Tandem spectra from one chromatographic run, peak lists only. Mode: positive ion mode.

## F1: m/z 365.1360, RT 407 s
190.1193 = 0.04
204.8836 = 0.04
218.1109 = 0.06
236.1539 = 0.04
240.2647 = 0.08
242.9446 = 0.06
243.0985 = 0.15
251.0495 = 0.06
257.0406 = 0.10
259.0781 = 0.05
275.1535 = 0.08
284.2990 = 0.07
294.2389 = 0.06
302.8909 = 0.05
312.0550 = 0.07
343.1676 = 0.06
349.1590 = 0.10
351.1824 = 0.04
365.1379 = 1.00

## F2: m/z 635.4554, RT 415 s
319.1931 = 0.33
320.1948 = 0.07
321.2395 = 0.18
337.2043 = 1.00
338.2095 = 0.22
355.2151 = 0.39
356.2195 = 0.06
373.2229 = 0.09

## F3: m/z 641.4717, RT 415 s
337.2047 = 0.05
343.2223 = 1.00
344.2249 = 0.20
359.2028 = 0.06

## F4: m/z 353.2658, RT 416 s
175.1299 = 0.06
218.0215 = 0.05
229.0724 = 0.06
247.0873 = 0.04
249.0695 = 0.06
254.1150 = 0.06
255.0635 = 0.04
259.0872 = 0.07
269.0828 = 0.05
319.1913 = 0.40
337.2044 = 1.00
337.3327 = 0.06
338.2054 = 0.33
338.3426 = 0.05
349.1632 = 0.07
353.2628 = 0.10

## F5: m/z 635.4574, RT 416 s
303.2326 = 0.04
319.1964 = 0.17
321.2402 = 0.75
322.2450 = 0.16
335.1253 = 0.45
337.2058 = 1.00
338.2059 = 0.15
338.2321 = 0.09
339.2141 = 0.04
355.2134 = 0.33
356.2130 = 0.08
373.2281 = 0.06

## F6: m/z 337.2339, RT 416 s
205.0878 = 0.26
213.1305 = 0.20
213.1501 = 0.14
226.1824 = 0.30
227.1401 = 0.23
247.1035 = 0.15
256.2671 = 1.00
257.2618 = 0.30
283.1420 = 0.41
303.2164 = 0.28
319.1910 = 1.00
321.2092 = 0.23
321.2347 = 0.23

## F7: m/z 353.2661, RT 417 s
192.9955 = 0.10
233.1873 = 0.08
258.1083 = 0.11
273.1346 = 0.07
287.1199 = 0.07
317.1798 = 0.07
319.1935 = 0.28
331.1479 = 0.05
335.1664 = 0.10
337.2059 = 1.00
338.2073 = 0.13
339.0334 = 0.04
351.2525 = 0.05
351.3189 = 0.04

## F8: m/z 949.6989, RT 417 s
191.0993 = 0.15
229.0854 = 0.15
257.0987 = 0.20
275.1198 = 0.66
319.1969 = 0.35
323.1771 = 0.17
335.1908 = 0.15
337.2099 = 1.00
338.2046 = 0.40
343.2146 = 0.19
353.1918 = 0.36
354.1878 = 0.15
355.2141 = 0.79
356.2220 = 0.31
371.2085 = 0.46
373.2223 = 0.54
389.2193 = 0.24
417.2673 = 0.16
491.3019 = 0.23
519.3279 = 0.40
537.3354 = 0.16
599.4312 = 0.31
617.4448 = 0.46
619.4373 = 0.16
621.4454 = 0.17
633.4492 = 0.22
635.4715 = 0.34
637.4796 = 0.20

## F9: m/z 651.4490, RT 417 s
209.1157 = 0.08
221.1152 = 0.10
253.1052 = 0.07
257.1059 = 0.13
261.1033 = 0.15
275.1172 = 0.43
279.1086 = 0.08
307.2185 = 0.07
319.1942 = 0.25
321.2454 = 0.13
335.1284 = 0.33
336.1292 = 0.10
337.1091 = 0.13
337.2058 = 0.98
337.2337 = 1.00
338.2064 = 0.11
338.2364 = 0.14
339.2087 = 0.08
339.2377 = 0.09
341.1961 = 0.08
353.1729 = 0.17
353.2022 = 0.09
353.2634 = 0.17
354.2663 = 0.07
355.2115 = 0.21
356.2239 = 0.08
371.2029 = 0.19
649.4466 = 0.22

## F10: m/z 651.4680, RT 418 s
209.1204 = 0.16
221.1134 = 0.43
235.1332 = 0.43
236.1375 = 0.17
237.1479 = 0.20
257.1048 = 0.27
267.1626 = 0.15
275.1143 = 0.16
297.1026 = 0.14
301.1698 = 0.18
304.1231 = 0.13
305.2094 = 0.13
319.1930 = 0.39
319.2226 = 0.13
321.2392 = 0.13
325.1735 = 0.18
337.1009 = 0.20
337.2046 = 0.41
337.2382 = 1.00
338.2337 = 0.23
352.1910 = 0.13
353.1947 = 0.32
355.2212 = 0.16
371.2148 = 0.24
433.3137 = 0.18
491.2610 = 0.22
591.3179 = 0.16
649.4262 = 0.17

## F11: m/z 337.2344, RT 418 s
197.0945 = 0.25
199.1510 = 0.09
203.0695 = 0.12
221.1085 = 0.16
222.0909 = 0.14
224.1248 = 0.14
233.1212 = 0.19
233.1694 = 0.18
235.1315 = 1.00
247.1121 = 0.13
254.2409 = 0.17
256.1185 = 0.28
256.2739 = 0.27
257.2710 = 0.15
259.1234 = 0.10
273.1188 = 0.15
275.1063 = 0.13
275.1443 = 0.08
275.2091 = 0.20
278.2466 = 0.43
279.2491 = 0.22
280.9407 = 0.15
291.1295 = 0.11
293.1274 = 0.14
293.1567 = 0.10
296.2617 = 0.50
307.1544 = 0.14
319.1932 = 0.15

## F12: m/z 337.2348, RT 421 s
187.1511 = 0.04
191.1435 = 0.14
195.1082 = 0.05
195.1543 = 0.07
198.1546 = 0.06
199.1643 = 0.06
207.0946 = 0.10
221.1180 = 0.11
226.1794 = 0.05
233.2357 = 0.08
236.1375 = 0.05
250.2529 = 0.06
256.2692 = 0.10
261.2210 = 0.13
262.2180 = 0.05
278.2426 = 0.25
279.2523 = 0.09
283.2699 = 0.05
292.2566 = 0.08
296.2583 = 1.00
296.3318 = 0.04
297.2631 = 0.12
310.2736 = 0.05
320.2652 = 0.13
321.2551 = 0.05

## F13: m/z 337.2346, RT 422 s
179.0676 = 0.05
195.0971 = 0.05
196.1732 = 0.04
198.1089 = 0.05
207.1013 = 0.06
208.1028 = 0.05
221.1152 = 0.09
226.1781 = 0.06
229.0730 = 0.05
232.2062 = 0.05
235.0925 = 0.04
248.0958 = 0.05
250.2292 = 0.06
256.2622 = 0.15
260.2425 = 0.10
261.2245 = 0.10
278.2457 = 0.61
279.2592 = 0.07
292.2592 = 0.06
296.2584 = 1.00
297.2602 = 0.29
319.2350 = 0.07
335.2748 = 0.04

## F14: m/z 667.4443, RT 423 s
211.0620 = 0.18
217.0696 = 0.04
229.0743 = 0.53
235.0886 = 0.04
245.0712 = 0.06
247.0855 = 1.00
248.0922 = 0.08
259.0827 = 0.06
261.0999 = 0.10
335.1901 = 0.35
343.1740 = 0.04
351.2494 = 0.21
353.1977 = 0.75
353.2564 = 0.11
354.2020 = 0.16
355.2425 = 0.05
369.1860 = 0.07
371.2077 = 0.75
372.2144 = 0.09
582.2415 = 0.05
665.4145 = 0.06

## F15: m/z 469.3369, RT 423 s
171.0730 = 0.12
177.1313 = 0.09
177.1680 = 0.08
184.1153 = 0.07
187.1396 = 0.08
191.1395 = 0.09
191.1838 = 0.10
192.1787 = 0.09
217.1557 = 0.11
219.1392 = 0.07
221.1531 = 0.07
229.0748 = 0.07
229.1600 = 0.07
231.1633 = 0.08
232.2024 = 0.07
233.1542 = 0.13
234.1541 = 0.15
235.1692 = 0.15
242.1646 = 0.08
273.2585 = 0.07
301.2221 = 0.08
371.2180 = 0.08
423.3283 = 0.43
424.3310 = 0.09
425.3296 = 0.08
431.0851 = 0.11
452.3317 = 0.13
469.3300 = 1.00

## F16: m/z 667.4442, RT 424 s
181.0590 = 0.07
199.0613 = 0.06
211.0649 = 0.17
217.0348 = 0.05
217.0764 = 0.12
223.0657 = 0.06
227.0656 = 0.05
229.0751 = 0.76
230.0845 = 0.04
241.0728 = 0.14
247.0844 = 0.77
248.0862 = 0.07
259.0899 = 0.12
263.0782 = 0.05
265.1441 = 0.06
282.0865 = 0.05
335.1887 = 0.38
336.1953 = 0.12
337.2039 = 0.06
351.2488 = 0.48
352.1696 = 0.05
352.2486 = 0.05
353.2003 = 1.00
353.2607 = 0.08
354.2033 = 0.21
355.2025 = 0.07
371.2097 = 0.68
372.2214 = 0.15

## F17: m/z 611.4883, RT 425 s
182.2085 = 0.11
183.1389 = 0.49
194.0809 = 0.10
204.1469 = 0.12
205.1177 = 0.20
207.1018 = 0.16
207.1724 = 0.11
209.1348 = 0.13
219.2117 = 0.10
223.1662 = 0.11
233.2243 = 0.42
243.2106 = 0.12
245.2256 = 0.13
248.1003 = 0.14
250.2298 = 0.10
250.9915 = 0.11
251.2337 = 0.39
261.2193 = 0.74
263.2393 = 0.29
279.2325 = 1.00
280.2355 = 0.27
294.2252 = 0.13
295.1660 = 0.10
301.0841 = 0.12
301.1379 = 0.11
405.3829 = 0.10
425.3118 = 0.11
461.3187 = 0.10

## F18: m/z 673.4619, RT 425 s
173.0924 = 0.10
216.0213 = 0.08
217.0823 = 0.18
229.0795 = 1.00
229.1143 = 0.10
230.0864 = 0.26
251.0767 = 0.07
257.1527 = 0.07
263.0729 = 0.09
307.2326 = 0.10
315.1531 = 0.08
319.2275 = 0.07
321.2488 = 0.08
323.2057 = 0.08
337.2273 = 0.09
341.2062 = 0.85
346.2433 = 0.09
359.2173 = 0.43
360.2147 = 0.13
361.2023 = 0.11
361.2574 = 0.09
409.3013 = 0.12
435.3223 = 0.07
437.3513 = 0.08
520.9161 = 0.08
558.3777 = 0.09
671.4651 = 0.08
673.4637 = 0.10

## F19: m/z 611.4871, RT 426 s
183.1374 = 0.15
251.2362 = 0.11
279.2316 = 0.08
297.2433 = 0.10
319.2242 = 1.00

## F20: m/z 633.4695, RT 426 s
207.0988 = 0.09
319.2235 = 1.00
320.2272 = 0.21
335.1913 = 0.06
337.2338 = 0.05
353.1987 = 0.17
371.2093 = 0.14

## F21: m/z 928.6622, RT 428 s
341.2038 = 0.07
371.2101 = 0.09
631.4244 = 1.00
632.4274 = 0.46
633.4293 = 0.11
635.2828 = 0.19
636.2853 = 0.05

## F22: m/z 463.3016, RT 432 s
181.0753 = 0.04
193.1099 = 0.04
199.0889 = 0.04
203.1081 = 0.04
209.0846 = 0.05
210.0806 = 0.04
226.9592 = 0.04
228.1516 = 0.03
240.1258 = 0.04
282.2379 = 0.04
303.0331 = 0.03
316.9457 = 0.04
331.2173 = 0.04
337.1593 = 0.06
356.2504 = 0.02
360.0789 = 0.04
367.0626 = 0.02
371.2069 = 0.05
381.1535 = 0.02
405.2281 = 0.04
406.2581 = 0.02
409.1840 = 0.03
421.1688 = 0.04
426.3072 = 0.02
431.2538 = 0.02
445.0767 = 0.02
461.3600 = 0.02
463.3022 = 1.00

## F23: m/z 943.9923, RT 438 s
180.0647 = 0.17
209.1157 = 0.20
257.1910 = 0.18
271.2033 = 0.23
275.1970 = 0.16
281.1465 = 0.15
299.1502 = 0.19
308.2907 = 0.13
313.0902 = 0.15
479.2878 = 0.14
490.3065 = 0.19
503.2195 = 0.14
515.3024 = 0.15
523.4677 = 0.14
525.1772 = 0.14
547.3265 = 0.15
563.2164 = 0.16
570.3808 = 0.16
572.2199 = 0.13
593.2134 = 0.14
595.1915 = 0.17
613.0811 = 0.15
656.3207 = 0.14
656.3972 = 0.14
688.8534 = 0.19
853.3093 = 0.14
864.4754 = 0.16
943.9932 = 1.00

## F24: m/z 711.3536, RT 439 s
179.1078 = 0.19
189.0857 = 0.19
190.0959 = 0.17
217.1212 = 0.60
226.0918 = 0.17
231.0926 = 0.20
235.1302 = 0.34
259.0951 = 0.18
259.1292 = 0.17
269.1643 = 0.19
285.1016 = 0.25
286.1359 = 0.17
293.2189 = 0.24
303.1090 = 0.34
353.1959 = 0.16
357.2491 = 0.21
395.1595 = 0.19
398.1727 = 0.17
415.1591 = 0.18
457.2121 = 0.19
534.3424 = 0.16
535.3337 = 0.16
561.1366 = 0.22
647.4418 = 0.19
649.3130 = 0.16
651.3364 = 0.25
656.3659 = 0.16
711.3574 = 1.00

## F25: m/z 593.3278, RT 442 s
179.1104 = 0.04
189.1259 = 0.04
213.2393 = 0.04
229.2202 = 0.04
240.2293 = 0.04
247.1680 = 0.03
259.1975 = 0.03
283.2158 = 0.04
287.8737 = 0.04
306.1229 = 0.04
310.9812 = 0.03
375.1773 = 0.03
376.1712 = 0.03
394.8131 = 0.04
423.2261 = 0.03
439.3403 = 0.02
446.6501 = 0.03
463.2206 = 0.03
522.2098 = 0.03
532.2926 = 0.03
556.5035 = 0.03
560.1479 = 0.04
563.4086 = 0.02
576.3446 = 0.03
590.3676 = 0.04
590.8964 = 0.03
591.3610 = 0.04
593.3314 = 1.00

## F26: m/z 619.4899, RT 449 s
189.1613 = 0.04
203.1775 = 0.06
206.1662 = 0.05
207.1082 = 0.06
215.1771 = 0.04
217.0887 = 0.05
221.1930 = 0.04
231.1867 = 0.06
243.2052 = 0.05
281.2336 = 0.06
313.2021 = 0.04
321.2382 = 1.00
322.2413 = 0.27
337.1940 = 0.05
365.2445 = 0.05
376.2454 = 0.05
380.1312 = 0.06
397.2073 = 0.06
409.3445 = 0.06
414.8119 = 0.05
415.0279 = 0.06
417.2758 = 0.06
468.1668 = 0.05
491.2768 = 0.08
498.2623 = 0.06
570.4081 = 0.05
573.2313 = 0.05
581.3860 = 0.08

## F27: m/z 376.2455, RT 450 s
165.1088 = 0.09
175.1479 = 0.08
183.1111 = 0.09
191.0972 = 0.09
202.0907 = 0.06
203.0903 = 0.05
204.1024 = 0.34
231.0921 = 0.11
231.1140 = 0.08
232.0926 = 0.14
264.1199 = 0.82
265.1289 = 0.32
265.8839 = 0.05
316.2218 = 0.26
321.2341 = 0.06
321.2566 = 0.07
322.2439 = 0.05
347.2437 = 0.07
355.2141 = 0.07
357.9695 = 0.11
359.2033 = 0.09
376.2492 = 1.00

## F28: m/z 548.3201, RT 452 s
171.1216 = 0.10
199.1132 = 0.17
204.1384 = 0.11
216.1394 = 0.31
233.0955 = 0.17
234.1452 = 0.46
247.1023 = 0.14
249.2166 = 0.12
252.1588 = 0.36
264.1606 = 0.14
294.1838 = 0.15
303.1854 = 0.14
305.1534 = 0.12
321.2356 = 0.15
374.1610 = 0.13
376.1692 = 0.21
377.1754 = 0.23
428.2796 = 0.26
436.1941 = 0.34
448.2801 = 0.17
455.1174 = 0.11
485.2783 = 0.11
488.2979 = 0.84
489.3017 = 0.47
490.3178 = 0.13
493.2447 = 0.14
503.3292 = 0.12
548.3233 = 1.00

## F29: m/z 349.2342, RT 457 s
206.1505 = 0.10
208.1131 = 0.22
212.1644 = 0.12
235.1333 = 0.13
238.1327 = 0.19
247.0892 = 0.12
261.1443 = 1.00
262.1483 = 0.14
276.2325 = 0.32
291.2495 = 0.07
308.2584 = 0.27
309.2679 = 0.15
318.2445 = 0.14
331.1814 = 0.15

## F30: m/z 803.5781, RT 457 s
206.1283 = 0.07
219.1367 = 0.06
220.1420 = 0.68
233.1482 = 0.11
235.1283 = 0.21
235.1682 = 0.05
237.1447 = 0.11
243.1027 = 0.05
247.1701 = 0.06
247.2201 = 0.05
252.1312 = 0.22
261.1449 = 1.00
262.1482 = 0.16
268.9760 = 0.05
271.1691 = 0.08
275.1248 = 0.07
296.2082 = 0.05
331.2229 = 0.17
332.2305 = 0.07
347.2210 = 0.07
347.2540 = 0.05
349.2367 = 0.84
350.2388 = 0.19
438.3426 = 0.07
450.3100 = 0.06
462.2829 = 0.05
477.3333 = 0.27
478.3398 = 0.05

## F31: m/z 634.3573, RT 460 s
175.0880 = 0.11
194.0861 = 0.13
202.1297 = 0.12
209.1161 = 0.19
233.1535 = 0.23
234.1219 = 0.11
242.1515 = 0.12
260.1645 = 0.39
261.1627 = 0.13
277.1765 = 0.12
311.2422 = 0.14
312.1484 = 0.15
342.1727 = 0.17
377.2642 = 0.17
389.1683 = 0.12
398.2186 = 0.16
402.2032 = 0.14
446.7037 = 0.15
451.2439 = 0.15
492.2277 = 0.11
514.2976 = 0.17
556.2208 = 0.13
562.3002 = 0.13
574.3416 = 0.40
578.3937 = 0.14
618.3218 = 0.11
631.4204 = 0.15
634.3572 = 1.00

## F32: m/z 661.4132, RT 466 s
264.1139 = 0.09
279.2403 = 0.16
284.9948 = 0.10
297.2583 = 0.09
306.1820 = 0.09
335.2014 = 0.12
335.2677 = 0.10
357.1433 = 0.09
367.1849 = 0.12
379.1982 = 0.10
391.1817 = 0.10
435.3356 = 0.10
449.2568 = 0.10
483.3644 = 0.09
490.2330 = 0.13
492.2572 = 0.10
505.3332 = 0.10
509.1923 = 0.09
521.3252 = 0.09
560.3505 = 0.09
567.2919 = 0.09
590.3620 = 0.11
599.3712 = 0.09
600.3669 = 0.12
605.2402 = 0.17
609.3643 = 0.10
635.4319 = 0.10
661.4137 = 1.00

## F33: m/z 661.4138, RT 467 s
221.0772 = 0.19
253.0905 = 0.19
258.2333 = 0.18
267.1631 = 0.23
293.2075 = 0.16
296.2451 = 0.15
311.1318 = 0.18
314.1133 = 0.24
329.2342 = 0.20
331.2223 = 0.16
344.1768 = 0.14
369.2790 = 0.13
407.3508 = 0.14
427.3114 = 0.13
430.2292 = 0.17
439.0193 = 0.18
444.2796 = 0.21
455.7102 = 0.14
481.0260 = 0.20
497.3179 = 0.15
519.5704 = 0.15
531.2835 = 0.13
569.0276 = 0.17
589.3508 = 0.19
592.8416 = 0.16
605.2270 = 0.15
659.3968 = 0.21
661.4138 = 1.00

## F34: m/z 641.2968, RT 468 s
232.1633 = 0.06
278.8387 = 0.07
333.1941 = 0.07
355.1578 = 0.06
391.1225 = 0.07
405.3089 = 0.06
433.2708 = 0.07
437.1937 = 0.06
439.3317 = 0.06
442.2928 = 0.06
508.2284 = 0.07
531.2953 = 0.07
541.3937 = 0.07
554.2493 = 0.06
567.2700 = 0.15
568.2510 = 0.10
569.2698 = 0.08
573.2135 = 0.07
581.2720 = 0.09
582.2463 = 0.10
582.2947 = 0.07
593.2490 = 0.06
594.2493 = 0.12
595.2548 = 0.10
609.2601 = 0.18
623.4141 = 0.06
638.4181 = 0.06
641.2952 = 1.00

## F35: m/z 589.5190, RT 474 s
173.1388 = 0.15
187.1449 = 0.15
195.1222 = 0.18
207.1743 = 0.19
215.1821 = 0.18
255.0834 = 0.18
273.1810 = 0.15
274.1864 = 0.18
288.2116 = 0.16
291.2025 = 0.23
293.0154 = 0.15
296.1436 = 0.16
300.1639 = 0.18
333.2768 = 0.27
335.2602 = 1.00
350.1803 = 0.21
395.3428 = 0.15
409.3454 = 0.16
417.3313 = 0.25
431.3836 = 0.20
433.4133 = 0.15
445.3759 = 0.24
445.4182 = 0.21
461.4432 = 0.22
491.4243 = 0.16
492.4358 = 0.16
493.2788 = 0.18
557.4955 = 0.51

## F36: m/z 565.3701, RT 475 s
181.0462 = 0.06
195.0989 = 0.12
198.0485 = 0.06
211.0609 = 0.09
225.0763 = 0.08
229.1481 = 0.06
231.1480 = 0.05
237.1156 = 0.06
240.1117 = 0.05
251.1196 = 0.10
263.1209 = 0.14
267.1221 = 0.12
295.1558 = 0.06
323.1501 = 0.15
327.1675 = 0.07
340.1853 = 0.06
361.2072 = 0.05
423.2405 = 0.09
435.2342 = 1.00
436.2460 = 0.13
449.2462 = 0.07
463.2870 = 0.07
465.2688 = 0.06
475.2982 = 0.05
514.3232 = 0.06
527.3128 = 0.06
547.3639 = 0.10
563.4009 = 0.07

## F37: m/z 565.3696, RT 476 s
191.1871 = 0.06
195.0965 = 0.11
199.0501 = 0.06
207.1009 = 0.16
211.0554 = 0.17
234.0404 = 0.05
253.1033 = 0.08
264.1412 = 0.05
267.1190 = 0.26
297.1390 = 0.05
311.3876 = 0.05
319.2384 = 0.06
323.1631 = 0.13
324.1511 = 0.06
326.1511 = 0.07
361.1977 = 0.09
391.1927 = 0.07
435.2350 = 1.00
436.2453 = 0.13
455.1809 = 0.05
506.3386 = 0.06
508.3651 = 0.06
527.3073 = 0.08
537.2584 = 0.06
545.3737 = 0.07
547.3598 = 0.09
562.3839 = 0.06
563.3965 = 0.05

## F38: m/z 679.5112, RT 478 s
209.1164 = 0.07
221.1157 = 0.08
333.2345 = 0.13
351.2501 = 1.00
352.2551 = 0.16

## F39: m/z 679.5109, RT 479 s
209.1146 = 0.06
221.1142 = 0.67
222.1167 = 0.13
333.2406 = 0.12
351.2494 = 1.00
352.2563 = 0.19
353.2645 = 0.05

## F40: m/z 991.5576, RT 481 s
231.1550 = 0.14
238.0985 = 0.15
257.1438 = 0.15
301.0847 = 0.14
305.1593 = 0.14
319.0649 = 0.14
319.1053 = 0.14
347.0874 = 0.14
525.3231 = 0.14
559.3515 = 0.18
679.2995 = 0.15
697.4867 = 0.14
740.3677 = 0.22
753.3512 = 0.24
823.4415 = 0.15
824.4566 = 0.25
853.4374 = 0.24
863.4760 = 0.16
867.5156 = 0.20
903.4996 = 0.24
903.9226 = 0.19
904.5239 = 0.35
921.5195 = 0.22
944.5081 = 0.15
946.5060 = 0.15
973.5425 = 0.26
989.5771 = 0.22
991.5629 = 1.00

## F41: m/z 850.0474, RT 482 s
179.0354 = 0.10
184.0712 = 0.09
265.2108 = 0.08
287.0598 = 0.08
299.2568 = 0.10
339.1596 = 0.07
355.1909 = 0.07
359.2121 = 0.07
369.1965 = 0.08
369.3121 = 0.08
379.2886 = 0.07
385.2503 = 0.08
403.0280 = 0.07
414.2201 = 0.11
417.2976 = 0.08
453.2856 = 0.07
475.2312 = 0.07
496.3819 = 0.10
523.3376 = 0.07
551.5311 = 0.08
568.2997 = 0.08
682.8773 = 0.07
808.0001 = 1.00
808.9992 = 0.35
809.0621 = 0.07
811.0091 = 0.08
846.6350 = 0.09
847.4589 = 0.10

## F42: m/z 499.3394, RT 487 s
177.1618 = 0.06
197.0816 = 0.05
214.2180 = 0.05
215.1458 = 0.03
221.0417 = 0.03
223.0533 = 0.03
231.0272 = 0.03
250.1009 = 0.06
259.2373 = 0.06
295.1256 = 0.06
307.2420 = 0.05
324.1520 = 0.04
326.1520 = 0.06
327.1634 = 0.04
340.2714 = 0.03
392.3268 = 0.04
395.2428 = 0.03
436.2792 = 0.02
444.3443 = 0.03
479.3612 = 0.03
479.3807 = 0.05
481.3230 = 0.04
481.3568 = 0.05
482.4342 = 0.03
497.2464 = 0.05
497.2805 = 0.09
497.3516 = 0.10
499.3366 = 1.00

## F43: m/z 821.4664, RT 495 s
184.0689 = 0.11
198.0663 = 0.07
223.0907 = 0.06
245.1098 = 0.05
276.1215 = 0.07
277.2174 = 0.09
355.1925 = 0.07
377.2329 = 0.06
414.3996 = 0.07
451.0543 = 0.07
459.2652 = 0.06
463.2942 = 0.06
467.3544 = 0.08
474.3864 = 0.06
475.2640 = 0.07
475.3439 = 0.06
481.2649 = 0.06
493.2274 = 0.06
494.7469 = 0.07
507.3386 = 0.09
533.4211 = 0.07
608.3932 = 0.08
619.3361 = 0.07
761.4666 = 0.06
775.5019 = 0.06
797.4456 = 0.06
819.5621 = 0.11
821.4604 = 1.00

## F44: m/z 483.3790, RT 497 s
181.1189 = 0.07
208.1425 = 0.04
228.0285 = 0.05
234.1081 = 0.05
235.1563 = 0.06
236.1280 = 0.14
237.1261 = 0.06
313.0321 = 0.08
315.1217 = 0.04
321.2117 = 0.03
347.1810 = 0.04
380.1950 = 0.04
391.7737 = 0.05
399.3144 = 0.06
481.3282 = 0.08
483.3754 = 1.00

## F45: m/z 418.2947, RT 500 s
187.0998 = 0.11
203.1744 = 0.06
211.1283 = 0.07
213.0970 = 0.11
234.1119 = 0.10
248.1645 = 0.12
303.1398 = 0.14
304.1471 = 0.08
306.1806 = 0.26
307.0753 = 0.07
307.1622 = 0.14
321.0814 = 0.16
323.1536 = 0.10
326.0289 = 0.10
328.2105 = 0.04
335.1880 = 0.14
377.3121 = 0.13
387.1986 = 0.08
418.2920 = 1.00

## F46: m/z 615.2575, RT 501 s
193.0065 = 0.12
197.0914 = 0.14
197.1413 = 0.09
235.0536 = 0.10
256.9677 = 0.11
283.1515 = 0.08
331.1728 = 0.10
358.0637 = 0.11
382.2752 = 0.10
413.1177 = 0.10
426.2673 = 0.10
431.2950 = 0.09
436.3820 = 0.10
467.3714 = 0.11
470.3112 = 0.09
482.2852 = 0.29
510.2853 = 0.10
530.3947 = 0.08
531.3536 = 0.11
534.9931 = 0.11
539.2385 = 1.00
540.2465 = 0.22
541.2509 = 0.17
554.3826 = 0.10
577.4796 = 0.09
583.3967 = 0.09
612.4167 = 0.34
613.4197 = 0.14

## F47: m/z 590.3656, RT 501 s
207.1006 = 0.08
216.1367 = 0.08
217.1254 = 0.09
244.1364 = 0.08
262.1437 = 0.22
280.1558 = 0.34
285.0203 = 0.09
295.1551 = 0.07
418.2194 = 0.21
460.2346 = 0.12
461.2255 = 0.10
470.3239 = 0.14
471.3217 = 0.09
473.2546 = 0.12
474.2823 = 0.16
478.2446 = 0.07
492.2575 = 0.13
505.2263 = 0.12
506.2083 = 0.08
530.3411 = 0.78
531.3431 = 0.17
533.2518 = 1.00
534.2532 = 0.42
536.2846 = 0.08
547.3343 = 0.08
561.2422 = 0.11
588.3532 = 0.09
590.3649 = 0.66

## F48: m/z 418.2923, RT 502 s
236.1281 = 0.06
237.1320 = 0.04
304.1504 = 0.05
306.1730 = 0.15
323.2399 = 0.04
324.2440 = 0.09
341.2879 = 0.05
392.1092 = 0.03
415.3833 = 0.04
418.2922 = 1.00

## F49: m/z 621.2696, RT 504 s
195.0636 = 0.05
203.1795 = 0.09
235.2077 = 0.05
257.1025 = 0.05
305.1677 = 0.05
307.1091 = 0.06
341.2487 = 0.06
417.1728 = 0.05
453.2026 = 0.05
475.2117 = 0.05
477.9860 = 0.07
495.2744 = 0.06
506.3391 = 0.05
519.2084 = 0.05
533.2515 = 0.19
549.2510 = 0.07
550.2571 = 0.07
559.2234 = 0.15
560.3464 = 0.07
561.2567 = 0.38
562.2578 = 0.27
564.2687 = 0.05
593.2796 = 0.20
594.3062 = 0.08
603.3406 = 0.05
605.3365 = 0.05
619.4222 = 0.09
621.2740 = 1.00

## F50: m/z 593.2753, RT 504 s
174.1162 = 0.08
190.1666 = 0.06
204.1105 = 0.09
216.1378 = 0.16
217.1033 = 0.06
233.1481 = 0.06
234.2539 = 0.06
244.1296 = 0.18
280.1516 = 0.14
323.2156 = 0.07
377.3031 = 0.06
418.2259 = 0.30
444.9940 = 0.05
461.2203 = 0.08
470.3285 = 0.10
478.2286 = 0.06
479.2354 = 0.08
505.2139 = 0.07
507.3943 = 0.09
514.3005 = 0.08
530.3441 = 0.45
531.3478 = 0.32
533.2523 = 0.28
534.2743 = 0.08
535.2676 = 0.07
590.3723 = 0.48
591.3765 = 0.49
593.2792 = 1.00

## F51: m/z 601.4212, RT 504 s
191.1720 = 0.37
219.0801 = 0.41
231.1630 = 0.61
261.0826 = 0.40
265.1389 = 0.36
271.1488 = 0.37
272.1783 = 0.45
301.1884 = 0.34
363.2026 = 0.43
389.2528 = 1.00
409.2710 = 0.58
415.1971 = 0.33
420.3232 = 0.37
447.2948 = 0.57
448.3002 = 0.47
467.3464 = 0.33
468.4392 = 0.45
491.2850 = 0.60
493.2801 = 0.33
505.3300 = 0.81
505.3760 = 0.40
508.3999 = 0.44
513.7535 = 0.48
543.3754 = 0.90
545.3702 = 0.33
563.3650 = 0.88
563.4044 = 0.44
599.3700 = 0.70

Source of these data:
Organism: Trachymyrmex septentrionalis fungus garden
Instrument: maXis
This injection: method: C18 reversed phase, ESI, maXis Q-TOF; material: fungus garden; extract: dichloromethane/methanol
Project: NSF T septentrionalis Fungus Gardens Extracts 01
